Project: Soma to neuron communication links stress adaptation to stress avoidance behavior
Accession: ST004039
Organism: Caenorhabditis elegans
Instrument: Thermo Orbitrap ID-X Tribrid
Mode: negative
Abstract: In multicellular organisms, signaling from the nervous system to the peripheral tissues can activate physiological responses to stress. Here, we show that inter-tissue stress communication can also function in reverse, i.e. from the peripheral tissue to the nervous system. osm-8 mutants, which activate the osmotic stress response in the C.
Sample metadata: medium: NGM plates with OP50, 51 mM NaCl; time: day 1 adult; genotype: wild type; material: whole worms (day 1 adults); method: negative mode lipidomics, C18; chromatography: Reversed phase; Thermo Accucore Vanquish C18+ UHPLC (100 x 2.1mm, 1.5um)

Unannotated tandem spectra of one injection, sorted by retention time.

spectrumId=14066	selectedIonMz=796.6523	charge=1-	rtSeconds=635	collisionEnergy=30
No.;mz;I(rel)
1;168.0429;214
2;722.6163;999
3;723.6202;105

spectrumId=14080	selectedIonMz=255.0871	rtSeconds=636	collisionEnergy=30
No.;mz;I(rel)
1;255.1270;12
2;255.1623;10
3;255.1967;119
4;255.2323;999
5;255.2598;15

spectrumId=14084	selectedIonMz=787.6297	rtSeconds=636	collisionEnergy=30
No.;mz;I(rel)
1;92.0089;42
2;140.0121;71
3;196.0394;55
4;257.2282;233
5;267.2325;564
6;268.2362;348
7;279.2323;68
8;280.2396;44
9;281.2481;348
10;282.2510;229
11;301.2172;999
12;303.2326;58
13;307.2645;679
14;504.3086;79
15;759.5972;50

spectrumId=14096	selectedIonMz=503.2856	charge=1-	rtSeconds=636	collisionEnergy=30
No.;mz;I(rel)
1;59.0139;999
2;79.0481;265
3;146.0431;254
4;158.8308;234
5;195.2118;261
6;244.2394;329
7;332.1558;297
8;396.3179;286

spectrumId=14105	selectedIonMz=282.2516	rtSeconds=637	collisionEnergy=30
No.;mz;I(rel)
1;110.9591;61
2;195.1424;90
3;239.1688;66
4;282.2524;999

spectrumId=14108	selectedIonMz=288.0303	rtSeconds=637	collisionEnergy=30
No.;mz;I(rel)
1;59.0138;999
2;185.9625;44
3;203.9725;123
4;227.9724;178

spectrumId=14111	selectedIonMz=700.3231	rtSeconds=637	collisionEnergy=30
No.;mz;I(rel)
1;104.0231;43
2;239.2014;237
3;241.2173;80
4;251.2014;999
5;265.2172;49
6;267.2338;148
7;269.2496;250
8;279.2335;183
9;281.2495;157
10;466.2903;61

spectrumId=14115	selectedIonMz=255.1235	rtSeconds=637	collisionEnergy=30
No.;mz;I(rel)
1;250.9924;595
2;255.1229;999

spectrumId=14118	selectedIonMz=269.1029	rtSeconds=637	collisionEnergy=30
No.;mz;I(rel)
1;72.9930;999

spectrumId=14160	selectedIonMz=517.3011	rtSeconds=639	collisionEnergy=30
No.;mz;I(rel)
1;55.0548;443
2;57.0346;374
3;59.0139;999
4;87.0088;327
5;87.0457;396
6;138.1816;377
7;473.3137;339
8;480.4695;412
9;515.4514;333

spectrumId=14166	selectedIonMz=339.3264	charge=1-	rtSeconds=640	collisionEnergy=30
No.;mz;I(rel)
1;339.2170;9
2;339.3271;999

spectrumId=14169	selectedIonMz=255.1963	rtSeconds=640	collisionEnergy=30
No.;mz;I(rel)
1;198.2296;56
2;255.1967;999

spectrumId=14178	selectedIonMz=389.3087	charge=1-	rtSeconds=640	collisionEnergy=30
No.;mz;I(rel)
1;52.3477;52
2;52.6482;54
3;52.7168;64
4;58.1278;48
5;59.0137;999
6;77.4583;54
7;80.6659;52
8;87.0085;95
9;87.5537;62
10;112.6178;55
11;120.4721;63

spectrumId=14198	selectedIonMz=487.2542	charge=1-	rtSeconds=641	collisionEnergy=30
No.;mz;I(rel)
1;59.0139;999
2;136.8681;302
3;143.0719;330
4;291.9807;285
5;404.3369;347

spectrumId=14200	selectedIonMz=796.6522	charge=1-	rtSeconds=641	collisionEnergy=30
No.;mz;I(rel)
1;168.0430;230
2;722.6161;999
3;723.6197;126

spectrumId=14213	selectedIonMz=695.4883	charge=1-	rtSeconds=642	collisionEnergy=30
No.;mz;I(rel)
1;119.3425;853
2;139.3090;971
3;444.7912;779
4;492.7297;999

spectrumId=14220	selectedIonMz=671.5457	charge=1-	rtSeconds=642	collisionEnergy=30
No.;mz;I(rel)
1;166.0872;734
2;215.8180;849
3;232.7924;885
4;322.3218;999

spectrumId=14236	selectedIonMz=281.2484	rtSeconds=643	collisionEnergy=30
No.;mz;I(rel)
1;248.7655;15
2;281.2485;999

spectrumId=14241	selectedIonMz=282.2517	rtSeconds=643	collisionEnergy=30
No.;mz;I(rel)
1;51.1945;70
2;70.5187;61
3;87.3037;63
4;282.2524;999

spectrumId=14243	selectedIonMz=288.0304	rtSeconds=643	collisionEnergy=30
No.;mz;I(rel)
1;59.0138;999
2;185.9625;45
3;203.9734;124
4;227.9741;162

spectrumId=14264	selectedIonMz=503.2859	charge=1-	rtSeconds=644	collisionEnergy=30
No.;mz;I(rel)
1;59.0138;999
2;97.0662;356
3;113.0607;351
4;305.2767;300
5;378.2851;317
6;452.3079;299

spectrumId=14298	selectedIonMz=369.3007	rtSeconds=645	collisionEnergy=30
No.;mz;I(rel)
1;51.4696;437
2;59.0139;999
3;117.2252;509
4;215.6736;421
5;251.3968;548

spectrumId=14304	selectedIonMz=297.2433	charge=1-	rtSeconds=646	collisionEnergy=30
No.;mz;I(rel)
1;114.0165;35
2;297.2432;999

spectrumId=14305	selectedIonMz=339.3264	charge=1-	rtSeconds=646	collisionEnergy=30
No.;mz;I(rel)
1;178.2059;904
2;178.2310;999

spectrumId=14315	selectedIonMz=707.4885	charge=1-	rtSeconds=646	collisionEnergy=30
No.;mz;I(rel)
1;288.1534;999
2;309.7698;817
3;389.7093;954
4;434.7405;939
5;553.1441;881
6;633.0183;890

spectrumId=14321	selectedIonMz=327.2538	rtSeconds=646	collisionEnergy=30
No.;mz;I(rel)
1;59.0137;479
2;64.9699;150
3;113.0611;199
4;140.9131;145
5;327.2560;999

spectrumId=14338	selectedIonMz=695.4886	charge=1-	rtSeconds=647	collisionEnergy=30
No.;mz;I(rel)
1;76.9940;924
2;167.1535;748
3;201.8651;934
4;628.5382;999

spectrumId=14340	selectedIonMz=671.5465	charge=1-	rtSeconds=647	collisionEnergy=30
No.;mz;I(rel)
1;72.4902;876
2;89.0064;908
3;253.4291;927
4;332.0016;999
5;386.9272;799

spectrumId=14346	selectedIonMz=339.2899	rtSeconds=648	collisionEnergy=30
No.;mz;I(rel)
1;60.6689;817
2;65.1858;810
3;84.7460;808
4;285.6351;814
5;311.8122;999

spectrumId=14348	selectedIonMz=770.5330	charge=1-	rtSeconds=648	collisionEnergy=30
No.;mz;I(rel)
1;281.2486;999
2;282.2526;59
3;770.5356;201

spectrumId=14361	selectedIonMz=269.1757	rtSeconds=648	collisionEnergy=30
No.;mz;I(rel)
1;72.9926;470
2;269.1759;999

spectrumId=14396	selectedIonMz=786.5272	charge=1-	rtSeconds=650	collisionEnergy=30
No.;mz;I(rel)
1;265.2181;770
2;267.2326;218
3;269.2487;225
4;279.2315;999
5;283.2647;212
6;678.7452;217
7;786.5353;564

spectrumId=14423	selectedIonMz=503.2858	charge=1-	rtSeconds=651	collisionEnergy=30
No.;mz;I(rel)
1;58.0634;318
2;59.0138;999
3;87.0087;433
4;130.0524;376
5;143.0578;329
6;143.0721;379

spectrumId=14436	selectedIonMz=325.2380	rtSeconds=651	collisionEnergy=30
No.;mz;I(rel)
1;281.2139;286
2;325.2383;999

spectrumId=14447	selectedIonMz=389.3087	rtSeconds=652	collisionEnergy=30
No.;mz;I(rel)
1;59.0138;999
2;71.1517;45
3;71.5975;51
4;77.3699;51
5;87.0087;98
6;102.2514;51
7;143.0724;51

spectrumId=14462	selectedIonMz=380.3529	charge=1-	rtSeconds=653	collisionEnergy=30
No.;mz;I(rel)
1;199.3982;119
2;380.3528;999

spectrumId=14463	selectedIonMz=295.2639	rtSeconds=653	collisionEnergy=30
No.;mz;I(rel)
1;134.0738;104
2;295.2653;999

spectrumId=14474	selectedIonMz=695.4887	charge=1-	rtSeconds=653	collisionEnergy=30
No.;mz;I(rel)
1;103.8178;999
2;117.3439;819
3;166.2004;784
4;168.6196;885
5;201.1328;914

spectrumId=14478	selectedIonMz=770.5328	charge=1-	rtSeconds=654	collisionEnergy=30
No.;mz;I(rel)
1;281.2487;999
2;282.2527;42
3;681.8109;40
4;770.5303;188

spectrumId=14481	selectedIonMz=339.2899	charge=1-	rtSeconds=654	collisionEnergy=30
No.;mz;I(rel)
1;108.8786;66
2;156.1775;73
3;195.9860;78
4;214.7517;76
5;283.9894;88
6;339.2877;999

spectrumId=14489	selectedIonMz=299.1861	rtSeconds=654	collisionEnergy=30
No.;mz;I(rel)
1;57.0346;352
2;59.0139;734
3;87.0088;591
4;87.0371;306
5;161.1103;407
6;174.8555;310
7;281.2090;458
8;299.1892;999

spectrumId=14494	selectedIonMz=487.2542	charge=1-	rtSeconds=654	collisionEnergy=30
No.;mz;I(rel)
1;59.0139;999
2;61.1176;267
3;71.5589;281
4;87.0086;343
5;88.3059;306
6;111.4253;260
7;129.6049;317
8;140.4167;252
9;341.6385;291

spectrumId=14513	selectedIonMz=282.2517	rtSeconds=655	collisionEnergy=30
No.;mz;I(rel)
1;76.3764;60
2;109.6786;69
3;112.2766;80
4;155.9651;55
5;282.2513;999

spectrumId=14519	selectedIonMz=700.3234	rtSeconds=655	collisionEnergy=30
No.;mz;I(rel)
1;127.9067;42
2;140.0122;67
3;159.0471;46
4;239.2016;98
5;251.2012;473
6;253.2176;162
7;255.2331;368
8;265.2171;999
9;267.2338;340
10;267.2920;44
11;268.2362;47
12;269.2479;248
13;279.2334;265
14;281.2475;384
15;312.2897;118
16;552.5760;47

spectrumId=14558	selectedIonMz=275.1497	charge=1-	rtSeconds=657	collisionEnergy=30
No.;mz;I(rel)
1;59.0139;496
2;87.0084;305
3;99.0452;282
4;113.0616;261
5;275.1476;999

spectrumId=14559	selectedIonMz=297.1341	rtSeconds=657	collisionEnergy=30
No.;mz;I(rel)
1;141.9598;821
2;297.1332;999

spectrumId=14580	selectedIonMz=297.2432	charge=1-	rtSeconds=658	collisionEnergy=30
No.;mz;I(rel)
1;134.8483;38
2;297.2438;999

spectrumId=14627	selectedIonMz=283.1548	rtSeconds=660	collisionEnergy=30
No.;mz;I(rel)
1;83.0499;966
2;283.1558;999

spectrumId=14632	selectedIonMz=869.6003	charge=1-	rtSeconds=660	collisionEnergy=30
No.;mz;I(rel)
1;100.9789;126
2;281.2491;585
3;282.2526;519
4;283.2564;260
5;303.2329;877
6;304.2361;999
7;305.2401;660
8;306.2456;235
9;676.6617;139
10;795.5629;487

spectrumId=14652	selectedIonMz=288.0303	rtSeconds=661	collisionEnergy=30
No.;mz;I(rel)
1;59.0138;999
2;185.9632;43
3;203.9723;117
4;227.9734;150
5;228.9818;43

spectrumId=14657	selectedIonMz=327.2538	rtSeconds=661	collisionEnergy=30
No.;mz;I(rel)
1;59.0140;323
2;59.9598;161
3;113.0614;232
4;242.0892;154
5;327.2573;999
